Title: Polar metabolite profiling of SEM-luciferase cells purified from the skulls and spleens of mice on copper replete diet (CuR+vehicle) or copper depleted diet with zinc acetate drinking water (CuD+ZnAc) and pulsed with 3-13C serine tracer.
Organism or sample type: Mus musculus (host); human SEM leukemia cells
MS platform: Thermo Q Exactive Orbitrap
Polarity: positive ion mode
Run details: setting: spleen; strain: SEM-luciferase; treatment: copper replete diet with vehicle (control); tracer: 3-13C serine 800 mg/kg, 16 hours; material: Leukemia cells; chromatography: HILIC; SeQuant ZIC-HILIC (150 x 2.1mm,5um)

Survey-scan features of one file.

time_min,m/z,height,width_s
3.42,184.132,1.3e5,26
3.42,174.184,1.2e5,16
3.42,132.101,1.1e5,28
3.42,213.158,1.1e5,48
3.42,270.235,1.0e5,9
3.44,350.141,1.5e5,119
3.44,356.262,1.4e5,53
3.44,250.981,1.0e5,6
3.44,182.080,1.0e5,11
3.44,763.568,9.6e4,7
3.44,301.077,8.2e4,8
3.46,239.171,2.3e5,21
3.46,402.983,1.5e5,39
3.46,224.125,9.7e4,22
3.48,181.089,2.3e5,24
3.48,295.142,1.6e5,46
3.48,709.482,1.3e5,16
3.48,229.150,1.2e5,22
3.48,321.301,9.7e4,10
3.48,90.658,8.2e4,15
3.50,271.087,1.5e5,38
3.50,414.210,1.5e5,21
3.50,138.066,1.4e5,21
3.50,121.101,9.6e4,16
3.51,285.196,1.6e5,69
3.51,157.133,1.3e5,16
3.51,240.155,1.0e5,13
3.51,243.052,8.9e4,8
3.53,136.039,3.2e5,136
3.53,241.150,2.4e5,28
3.53,302.221,1.1e5,14
3.53,219.139,1.1e5,17
3.53,144.138,1.0e5,25
3.53,152.047,9.7e4,15
3.53,678.445,8.6e4,10
3.55,147.080,1.1e5,20
3.55,104.106,7.9e4,6
3.57,283.069,2.0e5,129
3.57,125.082,2.0e5,31
3.57,110.071,1.4e5,9
3.57,126.066,1.1e5,18
3.59,97.076,2.4e5,9
3.59,261.061,1.7e5,55
3.59,118.122,1.0e5,28
3.59,116.143,9.1e4,13
3.59,344.190,8.3e4,10
3.61,137.065,1.6e5,61
3.61,162.075,1.4e5,28
3.61,290.231,1.2e5,7
3.61,709.458,1.2e5,6
3.61,439.356,1.2e5,17
3.61,180.174,1.0e5,29
3.61,431.011,7.8e4,8
3.63,143.081,3.4e5,18
3.63,137.082,2.3e5,10
3.63,326.994,1.5e5,82
3.63,296.246,1.4e5,41
3.63,445.151,1.4e5,64
3.63,181.158,1.4e5,49
3.63,334.296,1.3e5,59
3.63,770.572,1.1e5,10
3.63,336.296,1.1e5,24
3.63,372.328,1.0e5,39
3.63,186.112,9.6e4,7
3.65,284.285,2.0e5,71
3.65,146.117,2.0e5,22
3.65,506.224,1.4e5,46
3.65,679.397,1.2e5,38
3.65,527.401,1.1e5,26
3.65,213.097,1.1e5,6
3.65,556.408,1.1e5,53
3.65,114.054,1.0e5,44
3.65,299.246,1.0e5,55
3.65,174.112,9.5e4,9
3.65,343.279,9.2e4,21
3.65,130.086,8.9e4,14
3.65,144.080,8.4e4,12
3.65,126.127,7.8e4,10
3.67,139.050,1.3e5,35
3.67,156.101,1.0e5,16
3.67,128.143,9.9e4,12
3.67,284.322,7.9e4,13
3.67,608.350,7.3e4,10
3.69,752.374,1.3e5,25
3.69,338.020,1.1e5,21
3.69,123.099,9.6e4,12
3.69,733.524,9.3e4,12
3.69,130.161,9.2e4,12
3.69,159.148,8.2e4,16
3.69,440.332,6.9e4,18
3.71,121.028,8.1e4,29
3.73,413.938,1.3e5,30
3.73,257.216,1.1e5,17
3.73,315.040,8.5e4,13
3.73,91.054,8.4e4,33
3.73,288.243,7.0e4,10
3.74,176.120,9.6e4,8
3.74,173.136,8.6e4,17
3.74,244.082,7.1e4,8
3.76,311.210,1.1e5,37
3.76,228.118,9.2e4,12
3.76,156.080,8.5e4,16
3.76,258.198,8.2e4,18
3.78,152.107,2.1e5,25
3.78,158.089,1.4e5,25
3.78,216.156,9.9e4,15
3.78,217.137,9.6e4,21
3.80,227.172,9.6e4,35
3.80,135.080,9.6e4,35
3.82,282.269,2.0e5,64
3.82,414.028,1.7e5,8
3.82,413.930,1.4e5,6
3.82,572.052,1.3e5,13
3.82,137.082,1.2e5,7
3.82,138.066,1.1e5,13
3.82,137.096,9.5e4,13
3.82,225.193,8.3e4,14
3.82,215.180,7.7e4,8
3.84,334.099,4.6e5,21
3.84,271.037,1.3e5,25
3.84,256.148,1.0e5,9
3.84,328.161,9.7e4,16
3.84,240.155,9.6e4,23
3.84,520.299,8.5e4,18
3.86,103.054,1.6e5,32
3.86,366.354,1.5e5,63
3.86,163.075,1.5e5,22
3.86,199.116,1.4e5,30
3.86,190.085,1.1e5,25
3.86,171.102,1.0e5,29
3.86,238.175,7.2e4,26
3.88,111.081,4.4e5,30
3.88,90.108,2.7e5,77
3.88,340.332,2.5e5,67
3.88,90.106,1.9e5,82
3.88,311.025,1.6e5,22
3.88,90.217,1.4e5,61
3.88,281.165,1.3e5,76
3.88,262.157,9.6e4,7
3.88,284.212,7.3e4,9
3.90,297.231,1.9e5,63
3.90,103.500,1.7e5,84
3.90,347.092,1.7e5,18
3.90,165.017,1.6e5,117
3.90,222.146,1.3e5,14
3.90,702.503,1.3e5,31
3.90,258.162,1.2e5,48
3.90,271.219,1.2e5,60
3.90,299.174,8.5e4,8
3.90,270.235,8.4e4,13
3.90,314.184,8.2e4,11
3.90,156.149,7.1e4,6
3.90,272.142,6.8e4,9
3.92,368.406,1.2e5,25
3.92,163.132,9.3e4,10
3.94,791.935,3.4e5,8
3.94,310.298,2.8e5,70
3.94,269.099,1.2e5,28
3.94,302.221,1.1e5,18
3.94,843.919,8.1e4,15
3.94,336.296,7.7e4,14
3.94,149.132,7.4e4,12
3.96,814.943,1.3e5,10
3.96,571.427,8.9e4,18
3.96,344.190,7.7e4,12
3.97,120.044,2.4e5,81
3.97,114.072,9.9e4,17
3.97,86.060,6.9e4,26
3.97,126.127,6.8e4,10
3.99,284.322,6.9e4,14
3.99,212.210,6.7e4,9
4.01,85.076,2.9e5,9
4.01,128.034,8.3e4,9
4.03,222.109,8.0e4,12
4.05,414.021,3.8e5,69
4.05,414.206,1.8e5,22
4.05,413.938,1.7e5,37
4.05,339.011,8.5e4,16
4.07,417.974,2.4e5,71
4.07,396.958,2.2e5,51
4.07,814.942,1.4e5,7
4.07,313.225,1.0e5,28
4.07,123.099,1.0e5,28
4.07,259.081,8.5e4,6
4.07,251.194,7.8e4,14
4.07,335.280,7.4e4,8
4.09,413.946,3.2e5,74
4.09,73.076,2.2e5,7
4.09,414.029,2.0e5,18
4.09,354.988,1.3e5,18
4.09,133.079,1.1e5,15
4.09,205.069,9.6e4,14
4.09,112.095,8.8e4,17
4.09,121.028,7.8e4,6
4.09,769.560,6.3e4,14
4.11,217.067,1.3e5,45
4.11,201.086,1.2e5,39
4.11,151.096,9.9e4,8
4.11,91.713,6.1e4,17
4.13,156.149,9.8e4,9
4.13,297.158,6.9e4,8
4.15,417.986,2.2e5,76
4.15,380.945,1.8e5,76
4.15,270.235,8.3e4,7
4.15,128.143,7.2e4,12
4.15,608.351,6.3e4,8
4.17,89.995,5.7e5,7
4.17,321.301,1.2e5,36
4.17,249.179,7.2e4,14
4.19,413.000,9.1e4,12
4.20,142.062,1.7e5,14
4.20,395.973,1.3e5,37
4.20,810.010,1.0e5,12
4.20,214.142,9.9e4,13
4.20,95.060,8.9e4,18
4.20,679.397,8.0e4,6
4.20,386.306,7.6e4,13
4.20,137.095,6.6e4,10
4.22,184.096,9.0e4,7
4.22,747.576,8.3e4,20
4.24,528.040,9.7e4,15
4.24,103.955,8.6e4,26
4.24,311.302,7.7e4,15
4.24,216.156,7.4e4,5
4.24,870.917,7.3e4,8
4.24,340.341,7.1e4,16
4.24,163.111,6.8e4,7
4.24,284.212,5.5e4,8
4.26,254.078,7.4e4,8
4.28,356.152,9.2e4,24
4.28,158.080,7.7e4,15
4.30,354.971,2.2e5,70
4.30,228.155,7.5e4,10
4.32,147.080,1.2e5,46
4.34,708.453,3.3e5,105
4.34,414.212,1.8e5,18
4.34,144.101,1.8e5,38
4.34,144.174,1.2e5,20
4.34,102.091,1.1e5,22
4.34,334.992,1.0e5,6
4.34,223.093,9.0e4,10
4.34,186.112,7.1e4,13
4.36,791.936,4.5e5,6
4.36,379.953,3.2e5,66
4.36,256.257,2.4e5,68
4.36,461.181,2.4e5,6
4.36,814.943,1.6e5,16
4.36,308.058,1.1e5,8
4.36,208.131,9.9e4,9
4.36,794.574,9.5e4,5
4.36,164.143,9.3e4,18
4.36,139.112,9.2e4,22
4.36,315.162,8.4e4,39
4.36,354.210,7.7e4,7
4.38,398.955,5.6e5,14
4.38,173.091,2.7e5,23
4.38,420.295,1.5e5,107
4.38,114.054,1.1e5,29
4.38,256.148,9.8e4,26
4.38,258.199,9.5e4,15
4.38,209.090,9.4e4,10
4.38,167.081,8.5e4,21
4.38,152.047,7.3e4,8
4.40,345.071,4.3e5,15
4.40,138.121,1.8e5,40
4.40,204.131,1.6e5,10
4.40,290.231,1.2e5,141
4.40,196.096,1.2e5,14
4.40,180.145,1.1e5,17
4.40,330.046,1.0e5,10
4.40,156.138,1.0e5,21
4.40,433.305,9.2e4,10
4.40,142.086,8.6e4,22
4.40,212.126,7.2e4,14
4.42,267.188,2.1e5,86
4.42,163.075,1.1e5,14
4.42,244.082,8.5e4,12
4.44,199.983,1.1e5,17
4.44,90.658,9.1e4,40
4.45,201.051,3.2e5,15
4.45,818.900,2.9e5,54
4.45,142.049,1.7e5,25
4.45,543.998,1.4e5,15
4.45,234.144,1.3e5,61
4.45,174.127,1.3e5,157
4.47,477.921,3.3e5,20
4.47,301.037,3.1e5,24
4.47,535.057,2.0e5,13
4.47,449.943,1.3e5,17
4.47,260.178,1.0e5,102
4.47,443.308,1.0e5,8
4.47,198.112,9.6e4,9
4.49,222.094,3.9e5,3
4.49,364.971,3.3e5,18
4.49,192.086,2.4e5,22
4.49,143.081,2.0e5,10
4.49,261.123,1.8e5,83
4.49,85.028,1.5e5,24
4.49,294.044,1.1e5,12
4.49,702.504,1.1e5,7
4.49,202.034,1.1e5,9
4.49,90.658,1.0e5,13
4.49,356.152,1.0e5,13
4.51,163.097,5.0e5,7
4.51,125.070,5.0e5,6
4.51,125.082,4.3e5,9
4.51,127.086,4.3e5,6
4.51,166.097,3.9e5,6
4.51,149.081,3.8e5,3
4.51,126.066,3.3e5,7
4.51,350.994,3.3e5,10
4.51,113.070,3.0e5,6
4.51,165.113,3.0e5,5
4.51,152.081,3.0e5,9
4.51,138.066,2.9e5,9
4.51,466.878,2.7e5,25
4.51,319.006,2.5e5,23
4.51,190.107,2.1e5,9
4.51,111.055,2.0e5,16
4.51,118.079,2.0e5,26
4.51,207.122,2.0e5,7
4.51,95.060,1.9e5,14
4.51,99.055,1.7e5,12
4.51,76.075,1.6e5,20
4.51,366.986,1.5e5,24
4.51,347.081,1.5e5,12
4.51,213.097,1.5e5,51
4.51,155.081,1.4e5,9
4.51,496.909,1.4e5,61
4.51,842.924,1.3e5,8
4.51,814.599,1.3e5,17
4.51,135.101,1.3e5,43
4.51,335.001,1.2e5,9
4.51,218.136,1.2e5,40
4.51,86.060,1.2e5,13
4.51,338.143,1.1e5,10
4.51,832.874,1.1e5,15
4.51,448.208,1.0e5,31
4.53,830.876,3.3e5,26
4.53,846.876,2.3e5,22
4.53,270.308,1.8e5,29
4.53,751.378,1.5e5,50
4.53,421.938,1.1e5,7
4.53,305.145,9.3e4,33
4.55,831.430,1.4e5,40
4.55,210.110,1.2e5,12
4.55,90.658,1.0e5,15
4.55,336.296,9.4e4,23
4.57,567.029,2.0e5,20
4.57,381.152,1.8e5,52
4.57,250.982,1.6e5,54
4.57,846.412,1.3e5,69
4.57,159.149,1.1e5,22
4.57,123.080,8.8e4,5
4.59,452.902,2.6e5,18
4.59,112.095,1.3e5,7
4.59,90.108,1.1e5,10
4.59,296.247,1.0e5,22
4.59,184.132,1.0e5,13
4.59,571.427,9.7e4,11
4.61,118.081,5.1e5,8
4.61,194.084,1.4e5,21
4.61,156.101,1.1e5,17
4.61,384.291,1.1e5,76
4.61,139.112,1.1e5,11
4.61,180.145,9.9e4,17
4.61,181.158,9.5e4,8
4.61,476.277,8.9e4,10
4.63,750.375,2.5e5,81
4.63,207.016,2.0e5,66
4.63,130.086,1.5e5,44
4.63,304.288,1.0e5,18
4.63,84.044,1.0e5,7
4.63,147.091,9.7e4,15
4.63,192.049,9.6e4,20
4.65,91.106,1.6e5,29
4.65,228.228,1.4e5,140
4.65,537.158,1.3e5,80
4.65,813.652,1.3e5,23
4.65,483.378,1.2e5,113
4.65,238.195,9.1e4,60
4.65,302.221,8.5e4,12
4.67,119.083,4.2e5,12
4.67,264.072,3.8e5,22
4.67,158.190,2.6e5,31
4.67,162.075,2.5e5,24
4.67,187.180,2.0e5,20
4.67,246.063,1.9e5,23
4.67,141.123,1.1e5,9
4.67,354.211,1.0e5,11
4.67,427.141,9.6e4,9
4.67,794.575,9.1e4,14
4.68,814.431,2.9e5,68
4.68,709.458,1.3e5,68
4.68,200.127,1.2e5,115
4.68,282.123,1.2e5,37
4.68,258.162,1.1e5,60
4.70,451.911,2.4e5,25
4.70,115.050,1.1e5,23
4.70,256.148,1.0e5,8
